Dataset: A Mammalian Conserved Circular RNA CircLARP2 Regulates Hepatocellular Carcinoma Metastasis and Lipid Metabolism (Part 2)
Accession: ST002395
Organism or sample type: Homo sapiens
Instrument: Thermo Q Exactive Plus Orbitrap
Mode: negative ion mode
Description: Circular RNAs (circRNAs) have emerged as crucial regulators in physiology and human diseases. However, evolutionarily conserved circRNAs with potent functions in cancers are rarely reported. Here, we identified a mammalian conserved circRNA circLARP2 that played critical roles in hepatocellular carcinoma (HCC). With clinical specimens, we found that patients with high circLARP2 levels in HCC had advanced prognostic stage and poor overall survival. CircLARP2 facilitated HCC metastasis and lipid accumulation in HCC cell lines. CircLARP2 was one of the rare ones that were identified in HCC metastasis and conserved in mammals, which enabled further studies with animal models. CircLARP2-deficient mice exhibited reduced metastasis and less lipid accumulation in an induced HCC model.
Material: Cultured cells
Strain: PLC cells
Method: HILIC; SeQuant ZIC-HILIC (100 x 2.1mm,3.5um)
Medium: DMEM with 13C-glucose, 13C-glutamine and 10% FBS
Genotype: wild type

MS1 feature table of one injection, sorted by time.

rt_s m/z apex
328 625.375 1.0e6
328 691.356 5.0e5
328 759.343 1.7e5
328 620.358 9.9e5
328 497.367 7.7e5
328 618.351 7.6e5
328 679.316 6.7e5
328 676.305 6.5e5
328 629.287 5.9e5
328 626.277 5.4e5
328 616.345 4.7e5
328 617.348 4.6e5
328 485.279 3.8e5
328 639.320 3.2e5
328 688.346 3.2e5
328 257.212 2.5e5
328 637.313 2.5e5
328 687.342 2.5e5
328 691.271 1.6e5
329 492.350 1.0e6
329 619.355 9.4e5
329 491.347 8.2e5
329 494.357 7.3e5
329 533.312 6.4e5
329 490.343 6.2e5
329 530.301 5.9e5
329 255.233 5.5e5
329 452.315 4.1e5
329 489.340 3.9e5
329 528.309 3.9e5
329 488.337 3.8e5
329 641.326 3.7e5
329 499.373 3.4e5
329 638.316 3.1e5
329 681.296 2.7e5
329 640.323 2.4e5
329 112.983 2.4e5
329 612.261 2.2e5
329 265.266 2.1e5
329 486.330 2.1e5
329 267.273 2.1e5
329 636.310 1.9e5
329 654.308 1.9e5
329 657.318 1.8e5
329 667.352 1.5e5
329 539.332 1.5e5
329 615.271 2.9e5
329 625.305 1.8e5
329 689.349 4.8e5
329 693.363 3.4e5
329 614.338 3.0e5
329 744.293 2.9e5
329 686.339 2.6e5
329 677.309 2.4e5
329 295.228 2.2e5
329 694.264 1.8e5
329 538.329 1.7e5
329 411.240 1.7e5
329 688.261 1.6e5
329 598.290 1.6e5
329 531.321 1.6e5
330 655.422 8.2e5
330 747.303 2.8e5
330 685.336 1.9e5
330 573.331 1.6e5
330 757.337 1.5e5
330 410.237 5.5e5
330 281.248 2.4e5
330 581.230 1.9e5
330 423.275 1.8e5
330 488.326 1.7e5
331 546.281 8.8e5
331 617.279 2.2e5
331 685.266 1.7e5
331 549.291 6.1e5
331 614.269 3.5e5
331 492.340 2.8e5
331 578.219 2.7e5
331 308.916 2.5e5
331 490.333 2.3e5
331 158.978 2.2e5
331 682.256 1.9e5
331 494.347 1.5e5
331 656.885 2.6e5
331 442.894 2.6e5
331 388.858 2.3e5
331 578.870 1.6e5
331 600.854 3.0e5
331 510.883 2.0e5
331 724.873 1.6e5
332 324.877 1.5e5
332 118.927 3.0e5
332 606.856 1.5e5
332 502.294 4.7e5
332 201.859 2.4e5
332 724.228 2.4e5
332 566.249 1.8e5
332 505.304 1.6e5
332 564.243 1.5e5
333 588.253 1.0e6
333 458.298 9.0e5
333 533.309 6.4e5
333 537.322 3.8e5
333 603.303 2.6e5
333 601.297 2.6e5
333 510.236 2.6e5
333 606.212 2.0e5
333 600.293 1.7e5
333 598.287 1.5e5
333 471.341 9.7e5
333 552.203 8.4e5
333 459.302 7.5e5
333 535.316 6.7e5
333 656.241 5.5e5
333 591.263 4.9e5
333 555.213 4.6e5
333 531.302 4.6e5
333 301.217 4.2e5
333 530.299 3.9e5
333 255.233 3.5e5
333 659.251 2.7e5
333 529.295 2.4e5
333 565.247 2.4e5
333 528.292 2.1e5
333 567.253 2.0e5
333 602.300 1.9e5
333 599.290 1.8e5
333 562.236 1.6e5
333 605.310 1.5e5
333 532.306 4.3e5
334 539.329 1.6e5
334 271.228 7.8e5
334 283.268 7.6e5
334 281.261 6.7e5
334 285.275 5.3e5
334 386.237 4.9e5
334 707.338 2.5e5
335 279.254 3.9e5
335 339.215 2.0e5
335 277.248 1.9e5
335 351.255 1.7e5
335 349.249 1.6e5
335 478.330 7.4e5
335 649.384 2.6e5
335 641.287 1.9e5
335 646.373 1.7e5
336 509.335 1.1e6
336 577.383 1.0e6
336 585.410 9.6e5
336 705.331 9.2e5
336 576.380 7.9e5
336 506.325 7.4e5
336 702.321 6.4e5
336 559.328 5.9e5
336 574.373 4.3e5
336 773.319 3.9e5
336 652.292 3.6e5
336 770.309 3.1e5
336 339.233 2.7e5
336 651.391 2.4e5
336 841.306 2.4e5
336 723.290 2.0e5
336 838.296 1.9e5
336 648.381 1.9e5
336 297.243 1.9e5
336 627.315 1.9e5
336 647.377 1.8e5
336 683.333 1.6e5
336 717.287 1.5e5
336 668.064 9.4e5
336 148.061 7.7e5
336 655.302 5.1e5
336 575.376 5.0e5
336 573.369 4.6e5
336 556.317 4.2e5
336 561.325 1.9e5
336 720.280 1.6e5
337 528.309 4.3e5
337 432.279 1.5e5
338 386.291 2.8e5
338 664.065 3.6e5
338 274.885 3.0e5
339 160.935 4.5e5
339 346.862 3.0e5
339 278.875 1.7e5
340 551.298 4.5e5
340 488.327 7.2e5
340 581.229 6.1e5
340 281.248 3.1e5
340 536.253 2.6e5
340 669.066 2.4e5
340 635.237 2.0e5
340 539.263 1.9e5
340 560.328 1.8e5
340 118.933 1.8e5
340 489.331 6.4e5
340 497.358 5.7e5
340 342.265 1.8e5
340 491.337 1.1e6
340 490.334 1.0e6
